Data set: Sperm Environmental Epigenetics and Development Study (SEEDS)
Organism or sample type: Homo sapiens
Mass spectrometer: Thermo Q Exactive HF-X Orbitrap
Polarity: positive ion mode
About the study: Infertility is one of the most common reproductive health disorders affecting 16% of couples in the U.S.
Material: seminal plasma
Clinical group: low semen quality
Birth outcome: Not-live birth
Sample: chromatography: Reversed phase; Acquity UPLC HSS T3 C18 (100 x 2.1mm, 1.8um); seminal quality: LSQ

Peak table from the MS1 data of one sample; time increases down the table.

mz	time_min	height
150.969	0.06	1.6e7
90.091	0.06	3.1e6
122.974	0.06	1.7e6
139.977	0.06	1.1e6
90.055	0.06	8.1e5
106.963	0.06	6.8e5
101.060	0.06	6.4e5
97.040	0.06	6.0e5
137.961	0.06	5.3e5
101.096	0.08	3.3e6
191.972	0.08	2.7e6
227.938	0.08	2.6e6
187.008	0.08	1.8e6
152.969	0.08	1.5e6
97.008	0.08	1.4e6
88.076	0.08	7.1e5
88.953	0.08	5.7e5
95.049	0.08	5.0e5
149.961	0.11	1.8e7
140.949	0.11	6.8e5
117.091	0.11	4.2e5
72.937	0.11	4.2e5
164.948	0.13	3.9e6
153.956	0.13	3.2e6
213.923	0.13	2.0e6
163.940	0.13	1.8e6
134.958	0.13	1.2e6
158.977	0.13	1.0e6
125.003	0.13	5.7e5
172.993	0.16	4.6e6
81.070	0.16	2.0e6
103.039	0.16	1.1e6
100.112	0.16	7.3e5
100.039	0.16	5.9e5
89.060	0.18	1.0e6
103.075	0.18	6.9e5
118.943	0.21	1.2e7
87.081	0.21	4.6e6
73.065	0.24	1.3e7
97.065	0.26	4.7e5
102.055	0.29	1.1e6
104.071	0.29	7.0e5
174.989	0.29	4.7e5
119.019	0.29	4.3e5
118.123	0.31	1.8e7
149.961	0.31	1.6e7
134.997	0.31	3.5e6
164.985	0.31	3.0e6
84.044	0.31	2.8e6
178.964	0.31	1.6e6
148.974	0.31	9.4e5
141.014	0.31	7.3e5
227.022	0.31	5.9e5
106.026	0.31	5.6e5
88.039	0.31	5.1e5
150.969	0.34	1.6e7
132.958	0.34	1.4e7
91.039	0.34	9.4e6
297.082	0.34	6.4e6
83.022	0.34	3.6e6
225.043	0.34	1.8e6
90.977	0.34	1.4e6
99.042	0.34	1.3e6
130.963	0.34	7.9e5
205.988	0.34	5.1e5
241.954	0.34	4.4e5
117.055	0.34	4.0e5
113.060	0.34	3.6e5
184.144	0.43	7.9e6
255.163	0.43	5.1e6
335.265	0.43	3.0e6
105.602	0.43	1.2e6
176.092	0.44	1.6e7
159.131	0.44	8.8e6
182.650	0.44	8.6e6
183.640	0.44	6.4e6
249.163	0.44	4.2e6
126.607	0.44	4.1e6
158.165	0.44	4.0e6
204.663	0.44	3.9e6
527.329	0.44	3.5e6
86.096	0.44	3.3e6
147.121	0.44	2.6e6
130.128	0.44	2.4e6
218.186	0.44	2.4e6
246.157	0.44	2.3e6
194.650	0.44	2.2e6
406.302	0.44	2.2e6
126.055	0.44	2.0e6
203.655	0.44	1.5e6
145.134	0.44	1.5e6
240.157	0.44	1.0e6
156.126	0.46	1.9e7
172.181	0.46	1.5e7
329.255	0.46	1.5e7
168.136	0.46	1.4e7
239.665	0.46	1.3e7
245.234	0.46	1.2e7
98.097	0.46	1.1e7
227.223	0.46	1.1e7
